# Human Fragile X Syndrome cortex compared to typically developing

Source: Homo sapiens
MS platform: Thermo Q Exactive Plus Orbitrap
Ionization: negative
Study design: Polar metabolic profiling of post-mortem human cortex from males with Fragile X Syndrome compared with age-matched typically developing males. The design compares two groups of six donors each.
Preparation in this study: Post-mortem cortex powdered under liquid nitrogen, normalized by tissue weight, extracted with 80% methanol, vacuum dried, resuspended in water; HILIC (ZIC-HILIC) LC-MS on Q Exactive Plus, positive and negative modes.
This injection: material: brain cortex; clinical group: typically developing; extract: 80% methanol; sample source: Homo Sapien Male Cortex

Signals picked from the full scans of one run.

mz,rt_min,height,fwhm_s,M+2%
294.049,5.25,5.7e4,20,-
89.035,5.25,5.6e4,8,-
234.956,5.25,5.6e4,14,-
96.968,5.25,5.4e4,13,-
344.183,5.25,5.4e4,30,-
429.078,5.25,5.1e4,16,-
236.105,5.25,5.0e4,152,-
445.055,5.25,4.4e4,16,-
230.049,5.25,4.1e4,23,-
297.055,5.25,3.8e4,16,-
468.050,5.25,3.2e4,4,-
213.008,5.28,2.9e5,16,-
451.073,5.28,2.9e5,17,2
154.050,5.28,2.2e5,26,-
346.119,5.28,2.1e5,24,-
223.028,5.28,1.8e5,15,-
296.100,5.28,1.6e5,13,-
281.126,5.28,1.5e5,20,-
328.040,5.28,1.4e5,16,-
172.986,5.28,1.3e5,27,-
258.079,5.28,1.2e5,23,-
78.958,5.28,7.0e4,26,-
467.046,5.28,6.1e4,19,-
271.070,5.28,5.2e4,11,-
274.141,5.28,4.6e4,40,-
257.083,5.28,4.2e4,8,-
262.087,5.28,3.8e4,8,-
353.146,5.28,3.5e4,14,-
314.982,5.28,3.2e4,7,-
438.212,5.28,3.1e4,4,-
309.018,5.28,3.1e4,8,-
135.025,5.30,3.1e5,11,-
145.051,5.30,2.3e5,4,-
90.008,5.30,1.8e5,184,-
130.039,5.30,1.8e5,10,-
311.026,5.30,1.2e5,16,-
75.007,5.30,1.2e5,25,-
135.013,5.30,1.2e5,4,-
609.094,5.30,8.0e4,17,-
301.121,5.30,5.1e4,28,-
258.921,5.30,4.3e4,14,-
406.902,5.30,3.9e4,28,-
336.899,5.30,3.9e4,11,-
261.099,5.30,3.7e4,18,-
301.005,5.30,3.6e4,7,-
117.035,5.32,1.1e5,21,-
134.979,5.32,8.7e4,8,-
190.050,5.32,8.1e4,16,-
135.020,5.32,7.7e4,7,-
247.045,5.32,6.6e4,13,-
130.134,5.32,6.2e4,13,-
134.046,5.32,6.1e4,6,-
424.134,5.32,5.9e4,17,-
213.185,5.32,5.4e4,7,-
228.088,5.32,3.7e4,4,-
362.139,5.32,3.4e4,18,-
272.991,5.32,3.2e4,4,-
313.239,5.32,3.0e4,4,-
287.990,5.35,2.7e5,17,-
192.001,5.35,1.5e5,18,-
271.975,5.35,1.5e5,23,-
97.149,5.35,9.6e4,24,-
252.965,5.35,9.0e4,6,-
116.034,5.35,9.0e4,33,-
232.028,5.35,7.4e4,7,-
290.983,5.35,6.8e4,14,-
348.953,5.35,6.4e4,17,-
337.016,5.35,4.5e4,26,-
496.168,5.35,4.2e4,18,-
237.005,5.35,4.0e4,16,-
262.226,5.35,3.5e4,64,-
365.098,5.35,3.3e4,10,-
523.119,5.35,3.0e4,6,-
366.964,5.35,3.9e4,16,-
188.048,5.37,1.9e5,16,-
187.058,5.37,7.2e4,6,-
251.042,5.37,6.4e4,21,-
227.092,5.37,4.5e4,4,-
318.130,5.37,4.0e4,16,-
220.178,5.37,3.6e4,11,-
295.058,5.37,3.3e4,4,-
187.034,5.40,3.1e5,6,-
131.083,5.40,1.5e5,16,-
162.022,5.40,1.5e5,21,-
114.023,5.40,1.3e5,17,-
230.114,5.40,1.2e5,11,-
315.034,5.40,1.1e5,30,-
289.986,5.40,1.0e5,14,-
272.972,5.40,1.0e5,21,-
172.957,5.40,1.0e5,11,-
375.104,5.40,8.5e4,16,-
272.980,5.40,6.4e4,13,-
288.096,5.40,5.9e4,14,-
415.185,5.40,4.4e4,4,-
308.162,5.40,4.1e4,4,-
231.048,5.40,4.0e4,3,-
244.094,5.40,4.0e4,8,-
235.082,5.40,3.8e4,8,-
294.993,5.40,3.6e4,7,-
390.134,5.40,3.5e4,37,-
232.924,5.40,3.4e4,4,-
130.081,5.42,1.9e5,14,-
219.077,5.42,9.2e4,13,-
131.092,5.42,8.5e4,13,-
425.094,5.42,7.6e4,14,-
72.992,5.42,7.0e4,25,-
446.129,5.42,7.0e4,7,-
267.110,5.42,6.8e4,11,-
229.083,5.42,6.6e4,18,-
269.083,5.42,5.5e4,11,-
225.099,5.42,5.3e4,14,-
220.146,5.42,4.9e4,6,-
260.096,5.42,4.6e4,28,-
245.133,5.42,4.4e4,27,-
404.086,5.42,4.0e4,4,-
308.045,5.42,4.0e4,4,-
287.059,5.42,3.9e4,14,-
302.030,5.42,3.9e4,8,-
298.246,5.42,3.8e4,4,-
196.072,5.44,3.6e5,31,-
84.044,5.44,2.2e5,21,-
129.018,5.44,1.4e5,14,-
237.088,5.44,1.0e5,24,-
226.968,5.44,6.0e4,17,-
251.969,5.44,3.8e4,3,-
218.086,5.47,3.4e5,36,-
109.039,5.47,1.4e5,4,-
270.079,5.47,1.3e5,19,-
233.084,5.47,1.0e5,15,-
257.089,5.47,1.0e5,5,-
288.108,5.47,7.9e4,10,-
925.718,5.47,7.3e4,17,-
235.039,5.47,6.7e4,18,-
298.990,5.47,5.9e4,11,-
238.108,5.47,5.4e4,10,-
365.091,5.47,5.4e4,14,-
250.145,5.47,5.0e4,4,-
444.076,5.47,4.2e4,11,-
355.107,5.47,3.7e4,10,-
299.259,5.47,3.6e4,4,-
245.084,5.47,3.5e4,4,-
286.056,5.49,2.6e5,12,-
917.982,5.49,1.3e5,10,-
931.998,5.49,1.0e5,16,-
186.958,5.49,9.4e4,17,-
264.074,5.49,6.9e4,10,-
233.191,5.49,4.2e4,4,-
222.011,5.49,3.9e4,16,-
273.157,5.49,3.7e4,4,-
254.249,5.49,3.7e4,4,-
315.101,5.51,6.9e4,17,-
201.113,5.51,6.2e4,27,-
322.041,5.51,6.0e4,11,-
364.095,5.51,3.7e4,4,-
314.106,5.51,3.5e4,14,-
386.132,5.52,4.0e4,13,-
89.035,5.54,1.9e5,18,-
279.060,5.54,1.7e5,27,-
302.001,5.54,7.7e4,14,-
117.054,5.54,7.3e4,27,-
91.098,5.54,7.2e4,7,-
274.074,5.54,5.6e4,11,-
274.141,5.54,4.1e4,4,-
261.079,5.54,3.6e4,14,-
437.068,5.54,3.5e4,3,-
263.094,5.54,2.9e4,3,-
917.894,5.56,3.1e5,13,-
372.105,5.56,7.7e4,14,-
368.108,5.56,4.4e4,20,-
143.107,5.58,2.9e5,91,-
164.082,5.58,1.7e5,28,-
128.029,5.58,1.5e5,9,-
152.001,5.58,6.3e4,10,-
693.977,5.58,4.4e4,30,-
107.035,5.61,3.4e5,11,-
109.039,5.61,2.5e5,10,-
83.024,5.61,2.1e5,9,-
132.055,5.61,1.9e5,16,-
82.028,5.61,1.1e5,16,-
121.051,5.61,8.7e4,7,-
136.051,5.61,7.8e4,4,-
134.035,5.61,7.4e4,4,-
123.055,5.61,6.3e4,9,-
105.045,5.61,6.2e4,10,-
146.071,5.61,5.5e4,4,-
172.006,5.61,4.3e4,9,-
110.035,5.61,3.7e4,6,-
81.044,5.61,3.2e4,11,-
247.063,5.61,2.2e5,11,-
246.067,5.61,5.2e4,10,-
915.863,5.63,1.4e5,14,-
181.036,5.63,7.3e4,17,-
128.049,5.63,5.8e4,10,-
82.040,5.63,4.4e4,9,-
205.065,5.63,4.4e4,10,-
182.988,5.63,4.0e4,14,-
105.437,5.66,6.4e4,9,-
161.045,5.66,4.7e4,6,-
150.016,5.68,2.3e5,27,-
289.056,5.68,9.9e4,17,-
269.078,5.68,6.7e4,16,-
190.009,5.68,3.7e4,9,-
128.024,5.68,3.3e4,7,-
128.021,5.68,3.3e4,6,-
98.098,5.70,2.1e5,7,-
247.093,5.70,1.1e5,31,-
151.006,5.70,7.4e4,21,-
268.071,5.70,5.5e4,24,-
219.087,5.70,5.1e4,14,-
98.210,5.70,4.3e4,9,-
418.098,5.71,1.2e5,24,-
130.091,5.73,1.2e5,13,-
178.071,5.73,8.2e4,19,-
130.082,5.73,8.1e4,6,-
128.081,5.73,5.6e4,17,-
213.186,5.73,5.3e4,143,-
165.018,5.73,4.3e4,21,-
918.484,5.73,4.3e4,14,-
153.091,5.73,4.2e4,62,-
756.973,5.73,3.5e4,20,-
130.134,5.73,3.4e4,7,-
132.093,5.73,3.3e4,16,-
128.070,5.73,3.1e4,26,-
168.014,5.73,3.0e4,7,-
535.155,5.73,3.1e4,19,-
91.099,5.75,1.7e5,13,-
129.031,5.75,1.3e5,24,-
322.115,5.75,9.7e4,32,-
339.123,5.75,5.3e4,25,-
213.012,5.75,4.7e4,16,-
893.911,5.75,4.6e4,23,-
257.078,5.75,4.4e4,17,-
182.048,5.75,4.0e4,14,-
402.152,5.75,3.6e4,21,-
411.127,5.75,3.4e4,34,-
218.080,5.75,3.1e4,13,-
396.116,5.77,1.1e5,18,-
147.065,5.77,8.2e4,20,-
146.965,5.77,4.2e4,10,-
165.990,5.77,4.1e4,17,-
124.050,5.77,4.0e4,7,-
307.085,5.77,3.8e4,7,-
105.437,5.80,8.0e4,6,-
141.091,5.80,4.9e4,141,-
199.133,5.80,3.7e4,19,-
822.882,5.80,3.4e4,9,-
265.094,5.80,3.2e4,34,-
113.023,5.80,3.2e4,17,-
115.075,5.82,3.0e5,84,-
129.018,5.82,1.2e5,19,-
245.078,5.82,1.1e5,35,-
155.009,5.82,9.7e4,23,-
931.497,5.82,7.3e4,34,-
98.210,5.82,6.2e4,9,-
164.115,5.82,4.7e4,45,-
936.954,5.82,4.5e4,10,-
202.108,5.82,3.6e4,4,-
330.069,5.82,3.5e4,15,-
169.085,5.82,3.4e4,10,-
130.134,5.82,3.2e4,10,-
119.034,5.85,2.0e5,20,-
128.024,5.85,4.0e4,13,-
91.099,5.87,2.5e5,9,-
246.109,5.87,8.7e4,22,-
100.039,5.87,8.5e4,30,-
128.041,5.87,7.9e4,16,-
91.210,5.87,4.9e4,11,-
74.992,5.87,4.6e4,19,-
128.029,5.89,1.7e5,10,-
247.063,5.89,1.6e5,3,-
144.029,5.89,1.3e5,10,-
205.089,5.89,4.6e4,13,-
128.081,5.89,4.5e4,9,-
295.032,5.89,3.9e4,4,-
221.118,5.89,3.2e4,4,-
126.055,5.89,3.2e4,56,-
246.067,5.89,3.2e4,4,-
232.924,5.89,3.2e4,4,-
223.028,5.89,3.1e4,4,-
116.049,5.92,2.3e5,20,-
98.097,5.92,1.0e5,9,-
89.014,5.92,8.1e4,9,-
88.996,5.92,7.1e4,12,-
142.065,5.92,7.1e4,20,-
354.107,5.92,6.5e4,14,-
98.210,5.92,6.5e4,7,-
845.871,5.92,5.0e4,14,-
141.066,5.92,4.9e4,20,-
254.015,5.94,2.0e5,13,-
130.081,5.94,5.6e4,7,-
236.004,5.94,4.9e4,13,-
255.227,5.94,4.2e4,6,-
159.092,5.94,3.8e4,16,-
319.078,5.94,3.4e4,12,-
320.062,5.95,1.9e5,16,-
185.056,5.97,2.7e5,24,-
129.018,5.97,1.7e5,7,-
225.064,5.97,1.5e5,19,-
968.927,5.97,1.2e5,20,-
302.052,5.99,1.5e5,14,-
249.055,5.99,1.5e5,20,-
857.851,5.99,8.9e4,16,-
349.125,5.99,6.6e4,15,-
880.891,5.99,4.9e4,24,-
827.861,5.99,4.5e4,26,-
123.901,5.99,3.6e4,22,-
113.034,5.99,3.2e4,14,-
429.154,5.99,4.3e4,17,-
142.998,6.01,2.9e5,19,-
116.034,6.01,1.2e5,17,-
112.984,6.01,7.6e4,86,-
117.054,6.01,4.7e4,11,-
130.050,6.01,4.1e4,63,-
414.171,6.01,3.7e4,15,-
135.944,6.01,3.5e4,39,-
186.059,6.01,3.1e4,6,-
245.030,6.01,3.0e4,14,-
283.069,6.02,6.6e4,20,-
126.019,6.04,3.3e5,9,-
91.210,6.04,6.5e4,6,-
204.079,6.04,4.1e4,19,-
177.033,6.04,4.0e4,32,-
226.068,6.04,3.0e4,12,-
855.852,6.06,2.5e5,17,-
964.912,6.06,2.3e5,13,-
966.928,6.06,2.2e5,16,-
268.059,6.06,2.0e5,29,-
159.077,6.06,1.0e5,23,-
136.996,6.06,3.4e4,25,-
155.082,6.09,1.7e5,27,-
359.099,6.09,4.1e4,16,-
168.049,6.09,3.7e4,30,-
102.018,6.09,3.3e4,23,-
112.987,6.09,3.2e4,32,-
384.061,6.09,3.1e5,16,6
129.018,6.11,3.1e5,7,-
841.857,6.11,1.4e5,26,-
336.058,6.11,7.8e4,14,-
185.154,6.11,7.6e4,69,-
106.979,6.11,5.6e4,6,-
185.117,6.11,5.3e4,42,-
126.019,6.13,3.6e5,10,-
74.023,6.13,2.1e5,29,-
82.028,6.13,1.5e5,26,-
98.023,6.13,1.4e5,29,-
84.044,6.13,9.1e4,25,-
124.050,6.13,3.3e4,6,-
156.066,6.13,3.2e4,7,-
137.071,6.13,3.0e4,26,-
338.073,6.14,1.1e5,14,-
116.034,6.16,2.0e5,10,-
83.024,6.16,9.8e4,16,-
367.136,6.16,4.6e4,13,-
130.091,6.16,3.8e4,14,-
154.061,6.16,3.0e4,22,-
121.028,6.18,2.9e5,13,-
203.067,6.18,1.1e5,23,-
131.034,6.18,6.9e4,9,-
190.035,6.18,6.6e4,35,-
148.062,6.18,6.2e4,17,-
256.094,6.18,6.1e4,22,-
948.876,6.18,5.6e4,22,-
214.015,6.18,4.5e4,19,-
145.086,6.18,4.2e4,72,-
112.039,6.18,3.7e4,30,-
365.120,6.18,3.1e4,17,-
226.996,6.21,1.4e5,39,-
947.788,6.21,1.3e5,19,-
147.048,6.21,1.2e5,20,-
176.001,6.21,7.2e4,20,-
104.034,6.21,5.0e4,19,-
124.985,6.21,4.9e4,12,-
131.070,6.21,4.5e4,26,-
150.066,6.21,4.5e4,14,-
124.039,6.21,3.4e4,13,-
94.029,6.21,3.2e4,20,-
230.103,6.21,3.1e4,12,-
199.133,6.21,3.0e4,39,-
121.049,6.23,1.6e5,19,-
105.099,6.23,1.4e5,19,-
99.007,6.23,1.1e5,73,-
137.035,6.23,7.4e4,16,-
213.078,6.23,6.9e4,141,-
105.097,6.23,3.8e4,17,-
318.932,6.23,3.8e4,15,-
82.040,6.23,3.7e4,26,-
107.035,6.25,3.0e5,14,-
132.056,6.25,1.9e5,17,-
145.051,6.25,1.4e5,10,-
185.021,6.25,1.0e5,22,-
91.029,6.25,8.8e4,17,-
120.056,6.25,8.6e4,14,-
171.066,6.25,8.5e4,38,-
148.051,6.25,6.7e4,6,-
242.078,6.25,6.5e4,14,-
123.055,6.25,5.9e4,25,-
174.016,6.25,5.8e4,19,-
220.146,6.25,5.5e4,3,-
167.057,6.25,4.7e4,70,-
191.044,6.25,4.3e4,12,-
